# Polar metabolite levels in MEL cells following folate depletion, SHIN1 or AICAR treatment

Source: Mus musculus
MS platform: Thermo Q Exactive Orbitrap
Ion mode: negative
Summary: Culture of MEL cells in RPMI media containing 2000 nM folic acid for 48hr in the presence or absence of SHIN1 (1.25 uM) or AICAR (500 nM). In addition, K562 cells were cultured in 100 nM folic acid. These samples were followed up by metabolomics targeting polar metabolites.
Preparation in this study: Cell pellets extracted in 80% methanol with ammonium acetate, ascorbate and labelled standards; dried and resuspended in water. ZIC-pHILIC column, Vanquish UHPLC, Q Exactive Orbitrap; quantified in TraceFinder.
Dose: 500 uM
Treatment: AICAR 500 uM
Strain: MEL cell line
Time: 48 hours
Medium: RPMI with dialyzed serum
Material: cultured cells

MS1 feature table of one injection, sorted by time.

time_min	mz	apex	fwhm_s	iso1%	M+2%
2.27	159.030	9.4e5	13	-	-
2.27	237.124	9.2e5	12	13	-
2.27	405.084	7.3e5	6	-	-
2.27	219.051	6.0e5	6	-	-
2.27	226.035	5.5e5	12	-	-
2.27	272.077	5.2e5	7	-	-
2.27	183.030	4.9e5	7	-	-
2.27	262.578	4.8e5	6	41	-
2.27	298.057	4.1e5	10	-	-
2.27	199.025	4.0e5	13	-	-
2.27	254.697	3.9e5	9	-	-
2.27	333.046	3.9e5	10	-	-
2.27	241.144	3.5e5	6	-	-
2.27	241.084	3.1e5	16	-	-
2.27	270.061	2.9e5	19	-	-
2.27	319.067	2.8e5	6	-	-
2.27	151.051	2.6e5	24	-	-
2.27	207.012	2.5e5	13	-	-
2.27	151.999	2.0e5	12	-	-
2.27	404.087	1.9e5	6	-	-
2.27	316.067	1.9e5	17	-	-
2.27	142.014	1.9e5	19	-	-
2.27	224.056	1.9e5	7	-	-
2.27	254.067	1.7e5	9	-	-
2.27	344.062	1.7e5	7	-	-
2.27	376.088	1.6e5	7	-	-
2.27	155.036	1.6e5	26	-	-
2.27	265.046	1.5e5	9	-	-
2.27	274.056	1.5e5	19	-	-
2.27	162.031	1.3e5	27	-	-
2.27	154.087	1.3e5	19	-	-
2.27	482.254	1.2e5	33	-	-
2.27	271.046	1.2e5	9	-	-
2.27	130.051	1.2e5	27	-	-
2.27	218.030	1.2e5	10	-	-
2.27	304.067	1.1e5	10	-	-
2.27	80.012	9.8e4	12	-	-
2.27	413.084	9.8e4	13	-	-
2.27	256.083	9.8e4	24	-	-
2.27	180.030	9.7e4	9	-	-
2.27	300.072	8.7e4	16	-	-
2.27	215.057	8.3e4	20	-	-
2.30	234.062	8.2e5	16	-	-
2.30	183.041	4.4e5	12	-	-
2.30	152.035	2.7e5	19	-	-
2.30	360.057	2.6e5	16	-	-
2.30	287.040	2.3e5	23	-	-
2.30	124.040	2.2e5	19	-	-
2.30	128.011	2.2e5	12	-	-
2.30	223.036	1.3e5	10	-	-
2.32	87.045	2.5e5	10	-	-
2.34	164.035	1.2e5	13	-	-
2.37	303.035	8.0e5	14	-	-
2.37	329.051	5.6e5	14	-	-
2.37	215.019	4.0e5	17	-	-
2.37	154.051	1.7e5	20	-	-
2.37	316.031	1.5e5	14	-	-
2.37	320.062	1.5e5	14	-	-
2.37	271.009	9.7e4	9	-	-
2.37	269.030	8.4e4	27	-	-
2.39	93.034	8.8e4	10	-	-
2.44	241.035	8.3e5	13	10	-
2.44	212.056	5.4e5	19	12	-
2.44	129.056	4.0e5	22	-	-
2.44	108.009	1.1e5	10	-	-
2.44	153.019	8.5e4	25	-	-
2.46	193.025	7.8e5	12	10	-
2.46	187.025	7.4e5	27	-	-
2.46	130.998	7.1e5	10	-	-
2.46	293.051	6.5e5	20	8	-
2.46	139.051	5.2e5	16	-	-
2.46	185.009	4.5e5	16	-	-
2.46	197.056	3.8e5	17	-	-
2.46	483.116	3.6e5	36	17	-
2.46	302.051	3.2e5	25	18	-
2.46	169.014	3.0e5	26	-	-
2.46	273.061	2.9e5	20	-	-
2.46	173.056	2.9e5	13	-	-
2.46	326.052	2.7e5	16	-	-
2.46	217.035	2.4e5	19	-	-
2.46	273.025	2.4e5	10	-	-
2.46	241.054	2.3e5	20	-	-
2.46	257.030	2.2e5	17	-	-
2.46	451.090	1.6e5	27	-	-
2.46	176.071	1.6e5	20	-	-
2.46	414.068	1.3e5	23	-	-
2.46	263.040	1.3e5	19	-	-
2.46	213.963	1.1e5	7	-	-
2.46	198.954	1.0e5	13	-	-
2.46	482.119	9.2e4	27	-	-
2.46	203.002	8.8e4	7	-	-
2.46	199.007	8.7e4	10	-	-
2.49	90.010	2.8e5	12	-	-
2.54	172.958	6.7e5	7	-	-
2.54	232.924	3.4e5	6	-	-
2.54	154.947	1.6e5	7	-	-
2.56	153.030	1.0e6	14	8	-
2.59	151.040	6.4e5	10	-	-
2.59	167.046	4.8e5	17	15	-
2.59	149.001	4.1e5	9	-	-
2.59	317.051	2.0e5	17	-	-
2.59	170.009	1.3e5	17	-	-
2.59	136.016	1.3e5	9	-	-
2.59	146.045	1.2e5	14	-	-
2.59	125.072	1.0e5	20	-	-
2.61	143.035	5.9e5	10	-	-
2.61	113.024	2.5e5	13	-	-
2.61	123.020	1.9e5	17	-	-
2.61	166.038	8.3e4	12	-	-
2.63	213.004	8.1e5	9	10	-
2.63	232.046	7.0e5	13	9	-
2.63	258.061	5.6e5	17	11	-
2.63	171.012	5.3e5	12	-	-
2.63	111.008	4.2e5	14	-	-
2.63	247.045	3.8e5	13	-	-
2.63	406.099	2.0e5	23	-	-
2.63	310.041	1.6e5	12	-	-
2.63	261.025	1.4e5	26	-	-
2.63	267.062	1.3e5	23	-	-
2.63	244.083	1.3e5	22	-	-
2.63	227.031	1.3e5	17	-	-
2.63	231.014	1.1e5	14	-	-
2.63	210.004	1.0e5	13	-	-
2.63	92.021	9.9e4	12	-	-
2.63	125.030	8.6e4	4	-	-
2.66	127.003	1.3e5	14	-	-
2.66	74.991	1.1e5	9	-	-
2.66	125.039	1.0e5	10	-	-
2.66	320.098	9.9e4	25	-	-
2.66	220.046	9.2e4	24	-	-
2.66	93.019	8.5e4	13	-	-
2.71	156.030	7.1e5	13	-	-
2.71	112.040	2.5e5	20	-	-
2.71	126.032	9.8e4	10	-	-
2.73	229.035	8.2e5	13	10	-
2.73	193.069	5.3e5	17	-	-
2.73	345.046	5.0e5	10	-	-
2.73	346.041	2.9e5	10	-	-
2.73	257.049	2.7e5	13	-	-
2.73	301.056	2.5e5	11	-	-
2.73	154.998	2.1e5	13	-	-
2.73	330.046	1.7e5	11	-	-
2.73	409.062	1.5e5	10	-	-
2.73	299.041	1.3e5	13	-	-
2.75	83.014	4.6e5	13	-	-
2.78	120.020	4.4e5	7	-	-
2.82	169.062	3.6e5	19	-	-
2.87	286.056	1.1e6	16	9	-
2.87	200.020	9.3e5	14	12	-
2.87	332.062	7.6e5	10	-	-
2.87	214.035	6.8e5	11	-	-
2.87	366.068	5.8e5	10	13	-
2.87	346.078	4.9e5	17	-	-
2.87	253.046	4.8e5	10	-	-
2.87	184.025	4.6e5	11	-	-
2.87	232.046	4.3e5	17	-	-
2.87	242.030	3.1e5	7	-	-
2.87	346.041	2.8e5	7	-	-
2.87	272.041	2.7e5	10	-	-
2.87	413.083	2.5e5	17	-	-
2.87	199.025	2.2e5	17	-	-
2.87	170.046	2.1e5	7	-	-
2.87	226.072	2.0e5	11	-	-
2.87	271.057	2.0e5	11	-	-
2.87	238.035	2.0e5	7	-	-
2.87	333.046	2.0e5	19	-	-
2.87	371.059	1.9e5	20	-	-
2.87	135.971	1.9e5	6	-	-
2.87	224.020	1.7e5	17	-	-
2.87	243.051	1.2e5	13	-	-
2.87	116.928	1.2e5	11	-	-
2.87	300.036	1.2e5	20	-	-
2.87	362.073	1.1e5	26	-	-
2.87	239.140	1.1e5	21	-	-
2.87	427.099	1.1e5	11	-	-
2.87	349.077	1.1e5	10	-	-
2.87	210.040	1.1e5	9	-	-
2.87	224.031	1.0e5	20	-	-
2.87	210.004	1.0e5	7	-	-
2.87	196.025	1.0e5	36	-	-
2.87	326.051	9.9e4	10	-	-
2.87	365.073	8.8e4	10	-	-
2.87	410.094	8.8e4	10	-	-
2.90	101.024	1.1e6	34	-	-
2.90	193.062	2.5e5	16	-	-
2.90	102.019	2.2e5	27	-	-
2.90	847.595	1.4e5	10	-	-
2.90	342.046	1.4e5	9	-	-
2.90	217.035	1.2e5	19	-	-
2.90	358.078	9.9e4	16	-	-
2.90	240.996	9.8e4	7	-	-
2.90	355.078	9.1e4	11	-	-
2.94	411.078	1.5e5	16	-	-
2.94	105.015	1.2e5	11	-	-
2.94	417.083	9.5e4	10	-	-
2.97	128.035	1.1e6	14	-	-
2.97	367.052	1.1e6	14	17	-
2.97	201.040	2.8e5	17	-	-
2.97	168.975	1.1e5	23	-	-
2.97	959.023	1.0e5	45	-	-
